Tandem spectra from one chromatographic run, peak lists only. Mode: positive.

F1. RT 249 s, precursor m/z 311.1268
142.9343 = 33; 151.1387 = 7; 179.0239 = 7; 179.0818 = 9; 189.1028 = 8; 209.0658 = 8; 223.0772 = 8; 249.2219 = 8; 249.2553 = 8; 268.0557 = 7; 280.1300 = 7; 295.2214 = 9; 309.1320 = 9; 311.1258 = 100

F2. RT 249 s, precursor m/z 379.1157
83.0444 = 8; 105.0323 = 7; 111.0380 = 8; 113.9622 = 7; 211.9245 = 6; 279.2415 = 7; 295.1493 = 8; 304.6869 = 7; 338.0062 = 8; 359.1644 = 10; 377.1139 = 6; 377.2307 = 10; 377.2943 = 10; 379.1176 = 100

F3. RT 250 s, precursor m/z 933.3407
451.0368 = 3; 469.0490 = 4; 619.2242 = 100; 620.2288 = 34; 621.2258 = 12; 637.2306 = 7; 933.3403 = 3

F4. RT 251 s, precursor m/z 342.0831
105.0301 = 89; 106.0338 = 6; 149.0578 = 100; 150.0625 = 12; 182.9730 = 7; 212.9828 = 9; 220.9919 = 8; 239.0001 = 18; 265.0153 = 21; 281.0316 = 9; 283.0264 = 88; 284.0310 = 13; 285.0262 = 7; 342.0826 = 24

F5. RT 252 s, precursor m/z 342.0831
105.0302 = 85; 106.0349 = 6; 149.0580 = 100; 150.0613 = 7; 163.0731 = 16; 200.9821 = 9; 239.0020 = 10; 265.0136 = 21; 281.0339 = 6; 283.0262 = 62; 285.0233 = 7; 340.1129 = 13; 340.1482 = 5; 342.0828 = 13

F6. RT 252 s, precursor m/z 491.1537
149.0578 = 7; 334.0973 = 100; 335.0989 = 11; 475.1073 = 5

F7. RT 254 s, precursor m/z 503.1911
105.0289 = 8; 149.0574 = 100; 150.0606 = 6; 163.0132 = 4; 193.0839 = 24; 291.1276 = 4; 293.1000 = 10; 317.1414 = 4; 337.1319 = 14; 395.1340 = 4; 404.1461 = 4; 465.1815 = 4; 482.0331 = 4; 495.2081 = 3

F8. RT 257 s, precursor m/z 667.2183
236.1283 = 3; 237.1373 = 5; 337.1052 = 100; 338.1090 = 29; 351.1737 = 4; 353.1055 = 10; 373.2277 = 4; 589.3087 = 3; 664.1344 = 4; 665.3868 = 6

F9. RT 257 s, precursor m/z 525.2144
135.1167 = 6; 165.1457 = 8; 261.1109 = 5; 269.0957 = 5; 298.2243 = 6; 305.1017 = 10; 323.1906 = 6; 324.1272 = 5; 327.1579 = 6; 345.1409 = 7; 408.1502 = 5; 411.4379 = 5; 508.3750 = 6; 525.2094 = 100

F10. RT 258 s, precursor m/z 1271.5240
337.1165 = 4; 356.1980 = 4; 607.3609 = 4; 666.3758 = 5; 675.3668 = 5; 727.6037 = 6; 794.1008 = 4; 971.4230 = 4; 1152.5009 = 6; 1211.5129 = 13; 1212.5117 = 8; 1213.7050 = 5; 1243.2396 = 5; 1271.5270 = 100

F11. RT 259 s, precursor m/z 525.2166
147.0413 = 39; 147.0811 = 42; 185.1346 = 61; 261.1051 = 100; 305.0969 = 44; 334.0934 = 42; 337.2299 = 50; 357.1245 = 48; 409.1193 = 48; 425.1187 = 53; 475.7407 = 44; 484.7656 = 41; 523.3369 = 55; 523.3716 = 68

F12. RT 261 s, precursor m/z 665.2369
149.0426 = 3; 219.1329 = 4; 323.2038 = 3; 337.1072 = 89; 337.2391 = 5; 338.1147 = 24; 341.9850 = 3; 351.1206 = 100; 352.1287 = 18; 515.2444 = 5; 566.0514 = 3; 610.2584 = 3; 613.3727 = 3; 648.9617 = 4

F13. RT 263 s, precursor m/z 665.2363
157.0595 = 6; 177.1151 = 13; 337.1068 = 100; 338.1058 = 20; 339.2209 = 7; 351.1206 = 100; 352.1257 = 35; 353.1252 = 11; 353.2090 = 10; 436.6654 = 8; 508.1790 = 6; 624.3416 = 10; 662.4092 = 7; 663.4360 = 25

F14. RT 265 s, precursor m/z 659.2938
133.0820 = 8; 189.1092 = 7; 246.0475 = 7; 337.1072 = 25; 338.1049 = 16; 345.1495 = 14; 345.1787 = 100; 346.1808 = 15; 354.7238 = 6; 367.1932 = 6; 401.1012 = 7; 495.1797 = 8; 572.0419 = 7; 657.4005 = 9

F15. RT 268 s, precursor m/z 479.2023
89.0567 = 9; 171.0878 = 7; 324.2659 = 8; 339.2874 = 12; 407.1393 = 10; 413.7620 = 10; 425.1758 = 10; 452.1524 = 8; 456.0721 = 7; 461.2765 = 8; 462.3020 = 11; 467.5464 = 11; 477.2594 = 12; 479.2082 = 100

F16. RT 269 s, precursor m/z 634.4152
90.0600 = 8; 154.0835 = 15; 263.1776 = 9; 337.1108 = 14; 365.1365 = 100; 366.1351 = 18; 417.0908 = 10; 453.4402 = 10; 454.3562 = 54; 455.3518 = 20; 472.3590 = 18; 543.2936 = 9; 617.3894 = 9; 630.6934 = 11

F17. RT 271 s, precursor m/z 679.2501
121.0617 = 4; 131.0658 = 3; 177.1098 = 6; 337.1055 = 100; 338.1053 = 19; 339.1171 = 7; 365.1360 = 72; 366.1408 = 18; 618.3244 = 3; 677.3945 = 3

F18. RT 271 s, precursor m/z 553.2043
131.0574 = 2; 149.0586 = 11; 150.0612 = 3; 193.0841 = 6; 227.1300 = 3; 333.0996 = 4; 408.0609 = 3; 491.2470 = 3; 549.3380 = 3; 551.3218 = 14; 551.5717 = 10; 551.6472 = 7; 551.6823 = 3; 553.2021 = 100

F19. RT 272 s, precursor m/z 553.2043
149.0555 = 2; 193.0818 = 3; 221.1326 = 3; 311.1988 = 2; 311.7074 = 2; 333.0942 = 7; 493.2422 = 2; 549.8082 = 3; 550.8060 = 2; 551.0763 = 2; 551.3157 = 15; 551.5693 = 10; 551.6633 = 9; 553.2054 = 100

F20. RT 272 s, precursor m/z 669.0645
133.0867 = 19; 144.0733 = 10; 146.0914 = 7; 155.0986 = 7; 166.0927 = 9; 177.1112 = 6; 232.1335 = 8; 247.1998 = 10; 355.2223 = 9; 654.0507 = 9; 662.0622 = 7; 667.0672 = 26; 667.4090 = 19; 669.0599 = 100

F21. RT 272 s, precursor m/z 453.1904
123.0381 = 6; 163.0013 = 5; 296.2451 = 5; 299.2044 = 5; 337.1051 = 5; 337.2047 = 5; 351.1710 = 7; 355.2086 = 4; 390.2391 = 5; 392.2316 = 4; 417.1279 = 5; 428.0954 = 6; 451.3132 = 4; 453.1861 = 100

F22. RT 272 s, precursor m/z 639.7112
89.0546 = 13; 133.0835 = 6; 144.0730 = 12; 221.1350 = 5; 232.1246 = 5; 258.1649 = 5; 270.1565 = 5; 311.1989 = 8; 636.4410 = 7; 637.3641 = 15; 637.4333 = 5; 637.7194 = 19; 638.0547 = 5; 639.7117 = 100

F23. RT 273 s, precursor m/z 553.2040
89.0581 = 3; 121.0618 = 4; 133.0808 = 4; 166.1020 = 4; 226.0930 = 4; 361.1281 = 2; 362.1318 = 3; 388.3012 = 3; 431.1678 = 3; 541.9645 = 3; 550.0663 = 2; 551.3224 = 36; 551.6533 = 21; 553.2053 = 100

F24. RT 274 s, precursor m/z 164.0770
105.0300 = 100; 106.0337 = 9; 164.0774 = 38

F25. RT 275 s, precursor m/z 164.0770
105.0303 = 100; 106.0346 = 17; 164.0768 = 34

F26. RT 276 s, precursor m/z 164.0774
105.0300 = 100; 106.0335 = 15; 164.0773 = 41

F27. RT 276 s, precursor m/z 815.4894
89.0536 = 1; 133.0827 = 6; 166.0898 = 2; 177.1115 = 4; 221.1375 = 3; 247.2069 = 2; 265.1594 = 2; 291.2344 = 3; 475.0333 = 1; 804.4975 = 2; 812.4767 = 6; 813.0052 = 15; 813.5107 = 16; 815.4874 = 100

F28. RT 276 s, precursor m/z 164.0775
105.0304 = 100; 106.0343 = 11; 164.0773 = 49

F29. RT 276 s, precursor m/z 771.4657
89.0554 = 3; 133.0834 = 7; 155.0995 = 2; 177.1108 = 4; 221.1375 = 2; 243.1515 = 2; 247.2057 = 2; 291.2303 = 3; 365.1356 = 2; 427.1067 = 4; 768.4460 = 4; 768.9813 = 11; 769.4850 = 7; 771.4606 = 100

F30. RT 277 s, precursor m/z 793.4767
89.0549 = 3; 133.0849 = 2; 155.0965 = 1; 175.0968 = 1; 177.1119 = 3; 221.1386 = 3; 265.1636 = 3; 451.2261 = 1; 760.4738 = 2; 760.9817 = 1; 790.4613 = 5; 790.9938 = 8; 791.4974 = 14; 793.4752 = 100

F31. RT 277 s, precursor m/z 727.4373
89.0555 = 4; 133.0833 = 5; 166.0867 = 1; 177.1103 = 3; 199.1246 = 1; 221.1395 = 3; 247.2064 = 2; 265.1627 = 1; 291.2304 = 2; 716.4401 = 1; 724.4293 = 3; 724.9558 = 13; 725.4586 = 10; 727.4349 = 100

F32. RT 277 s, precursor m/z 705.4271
365.1364 = 100; 366.1401 = 20; 705.4218 = 20

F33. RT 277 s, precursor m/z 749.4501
87.0413 = 2; 89.0561 = 2; 133.0842 = 4; 177.1099 = 3; 188.1015 = 2; 199.1296 = 1; 291.2328 = 3; 292.2356 = 1; 451.2285 = 1; 716.9473 = 1; 746.4440 = 2; 746.9711 = 13; 747.4733 = 13; 749.4473 = 100

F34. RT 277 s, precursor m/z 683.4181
89.0562 = 3; 133.0836 = 6; 177.1112 = 5; 199.1254 = 2; 221.1377 = 2; 247.2055 = 2; 265.1635 = 2; 291.2296 = 3; 365.1355 = 5; 366.1418 = 5; 680.4031 = 3; 680.9312 = 8; 681.4281 = 6; 683.4089 = 100

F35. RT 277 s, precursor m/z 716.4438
89.0556 = 59; 133.0849 = 68; 166.0891 = 39; 177.1114 = 41; 254.1408 = 32; 276.1557 = 40; 291.2308 = 45; 311.2005 = 32; 407.2049 = 40; 683.4088 = 38; 713.4025 = 100; 713.9150 = 66; 714.4112 = 50; 716.4425 = 53

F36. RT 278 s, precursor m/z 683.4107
89.0561 = 2; 133.0836 = 4; 177.1114 = 4; 199.1239 = 1; 221.1376 = 2; 243.1505 = 1; 291.2338 = 2; 337.1016 = 2; 365.1369 = 4; 366.1388 = 3; 680.3993 = 2; 680.9292 = 10; 681.4298 = 7; 683.4085 = 100

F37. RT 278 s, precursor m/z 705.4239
89.0546 = 2; 133.0830 = 3; 165.0898 = 1; 177.1113 = 2; 291.2325 = 2; 365.1367 = 45; 366.1406 = 9; 694.4326 = 1; 702.4106 = 2; 702.9404 = 8; 703.4457 = 8; 705.4216 = 100

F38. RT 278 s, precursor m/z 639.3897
89.0561 = 3; 133.0845 = 6; 155.0972 = 2; 177.1120 = 5; 199.1244 = 2; 221.1355 = 3; 243.1499 = 1; 247.2058 = 2; 291.2319 = 2; 628.8941 = 1; 636.3737 = 3; 636.9049 = 6; 637.4047 = 7; 639.3834 = 100

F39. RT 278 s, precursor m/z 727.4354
89.0557 = 3; 133.0838 = 5; 166.0882 = 1; 177.1126 = 3; 188.1010 = 2; 199.1261 = 3; 210.1132 = 3; 221.1392 = 2; 291.2290 = 2; 716.4402 = 2; 724.4219 = 2; 724.9514 = 10; 725.4561 = 7; 727.4345 = 100

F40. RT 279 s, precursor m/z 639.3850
89.0553 = 2; 133.0835 = 5; 155.0974 = 2; 177.1114 = 4; 221.1381 = 3; 243.1518 = 1; 265.1648 = 1; 291.2328 = 2; 339.1595 = 2; 628.3865 = 1; 636.3756 = 3; 636.8989 = 9; 637.4097 = 8; 639.3829 = 100

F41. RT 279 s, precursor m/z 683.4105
89.0570 = 3; 121.0622 = 1; 124.0790 = 1; 133.0843 = 5; 166.0889 = 2; 177.1117 = 5; 221.1371 = 2; 247.2053 = 2; 291.2292 = 1; 365.1427 = 1; 366.1418 = 2; 680.9254 = 6; 681.4320 = 8; 683.4089 = 100

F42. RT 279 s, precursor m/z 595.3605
85.0973 = 1; 89.0554 = 3; 121.0634 = 1; 133.0838 = 5; 177.1097 = 3; 199.1232 = 2; 221.1384 = 2; 247.2065 = 2; 291.2300 = 2; 584.3641 = 2; 592.3428 = 4; 592.8761 = 5; 593.3785 = 5; 595.3570 = 100

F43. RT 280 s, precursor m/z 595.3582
87.0408 = 1; 89.0556 = 2; 133.0822 = 4; 155.0980 = 2; 166.0896 = 1; 177.1112 = 3; 243.1548 = 2; 247.2073 = 2; 291.2327 = 2; 584.3678 = 1; 592.3444 = 3; 592.8715 = 4; 593.3710 = 2; 595.3566 = 100

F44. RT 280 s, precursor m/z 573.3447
89.0559 = 3; 133.0832 = 4; 144.0741 = 1; 155.1004 = 2; 165.0871 = 1; 177.1111 = 3; 199.1233 = 1; 221.1391 = 2; 247.2056 = 1; 291.2294 = 2; 570.3354 = 3; 570.8526 = 3; 571.3580 = 2; 573.3431 = 100

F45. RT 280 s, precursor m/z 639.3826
89.0559 = 1; 102.0658 = 1; 133.0831 = 5; 177.1107 = 4; 188.1051 = 1; 221.1387 = 2; 247.2058 = 2; 254.1410 = 1; 291.2328 = 2; 628.3905 = 1; 636.3740 = 3; 636.9025 = 7; 637.4079 = 6; 639.3833 = 100

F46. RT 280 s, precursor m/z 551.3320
87.0405 = 2; 89.0557 = 3; 124.0771 = 2; 133.0835 = 5; 165.0876 = 2; 177.1106 = 3; 199.1234 = 2; 221.1381 = 2; 291.2339 = 3; 540.3367 = 2; 548.3254 = 3; 548.8307 = 3; 549.3367 = 2; 551.3297 = 100

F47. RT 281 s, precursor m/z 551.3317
89.0557 = 3; 124.0771 = 1; 133.0843 = 6; 165.0884 = 1; 166.0906 = 1; 177.1108 = 2; 188.1034 = 1; 221.1394 = 2; 291.2325 = 2; 548.3203 = 4; 548.8197 = 3; 548.8463 = 2; 549.3437 = 2; 551.3297 = 100

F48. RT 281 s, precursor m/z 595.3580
89.0559 = 3; 133.0838 = 7; 155.0973 = 2; 177.1105 = 5; 199.1250 = 2; 221.1379 = 2; 301.1562 = 1; 521.2914 = 2; 584.3634 = 1; 584.8633 = 2; 592.3479 = 4; 592.8610 = 4; 593.3754 = 5; 595.3569 = 100

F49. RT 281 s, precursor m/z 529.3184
89.0572 = 3; 121.0617 = 2; 133.0843 = 5; 177.1101 = 3; 199.1249 = 3; 209.1180 = 2; 518.8286 = 2; 526.3088 = 4; 526.6406 = 2; 526.8102 = 3; 526.9724 = 2; 527.3041 = 2; 527.3415 = 2; 529.3174 = 100

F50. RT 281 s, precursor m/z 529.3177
89.0555 = 2; 133.0824 = 3; 155.0984 = 1; 165.0888 = 3; 166.0899 = 2; 177.1104 = 4; 199.1242 = 2; 232.1314 = 1; 526.3097 = 3; 526.6396 = 3; 526.8253 = 3; 526.9765 = 6; 527.3199 = 2; 529.3171 = 100

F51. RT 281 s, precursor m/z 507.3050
85.0964 = 2; 89.0553 = 2; 121.0603 = 3; 124.0842 = 1; 133.0838 = 3; 155.0930 = 2; 177.1113 = 2; 188.0991 = 2; 209.1171 = 2; 440.1565 = 1; 504.2928 = 2; 504.8012 = 2; 505.2874 = 2; 507.3045 = 100

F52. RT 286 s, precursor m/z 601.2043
89.0584 = 1; 177.1122 = 2; 177.1377 = 1; 221.1389 = 2; 233.0796 = 4; 345.2373 = 1; 381.0960 = 7; 422.3690 = 1; 451.1854 = 1; 501.3648 = 1; 583.4520 = 1; 591.8785 = 1; 598.3780 = 2; 601.2054 = 100

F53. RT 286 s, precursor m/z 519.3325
517.3718 = 100; 519.3326 = 59

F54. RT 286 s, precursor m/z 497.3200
85.0976 = 3; 89.0555 = 7; 99.1137 = 3; 111.0697 = 2; 133.0826 = 6; 177.1096 = 5; 188.1045 = 2; 265.1589 = 2; 486.3291 = 2; 494.3093 = 3; 494.8152 = 3; 495.3129 = 3; 495.3769 = 2; 497.3195 = 100

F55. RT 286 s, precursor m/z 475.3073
133.0841 = 3; 473.3457 = 100; 475.3072 = 64

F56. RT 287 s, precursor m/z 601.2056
89.0567 = 1; 133.0822 = 1; 233.0796 = 2; 283.2634 = 1; 309.6769 = 1; 381.0942 = 5; 382.0961 = 1; 421.1302 = 1; 425.3382 = 1; 479.1638 = 3; 480.1714 = 2; 579.3300 = 1; 598.4003 = 1; 601.2046 = 100

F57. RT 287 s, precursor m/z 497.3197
85.0964 = 3; 89.0551 = 6; 99.1119 = 2; 102.0652 = 3; 133.0881 = 2; 177.1133 = 4; 188.1017 = 1; 199.1244 = 1; 232.1305 = 2; 395.2226 = 2; 486.3259 = 3; 495.3154 = 5; 495.3836 = 2; 497.3192 = 100

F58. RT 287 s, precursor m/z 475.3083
89.0551 = 3; 177.1108 = 4; 473.3441 = 91; 475.3081 = 100

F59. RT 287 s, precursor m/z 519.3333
89.0562 = 4; 517.3721 = 100; 519.3322 = 83

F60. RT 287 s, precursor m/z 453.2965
85.0975 = 2; 89.0540 = 5; 133.0829 = 6; 164.1052 = 2; 177.1127 = 3; 283.1768 = 2; 337.1012 = 1; 353.2128 = 2; 362.2264 = 2; 442.8020 = 2; 450.2789 = 2; 450.7856 = 2; 451.2925 = 3; 453.2924 = 100

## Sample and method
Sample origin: Homo sapiens
Mass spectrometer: maXis
Material: feces
Clinical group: healthy
Data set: DrugMetabolism
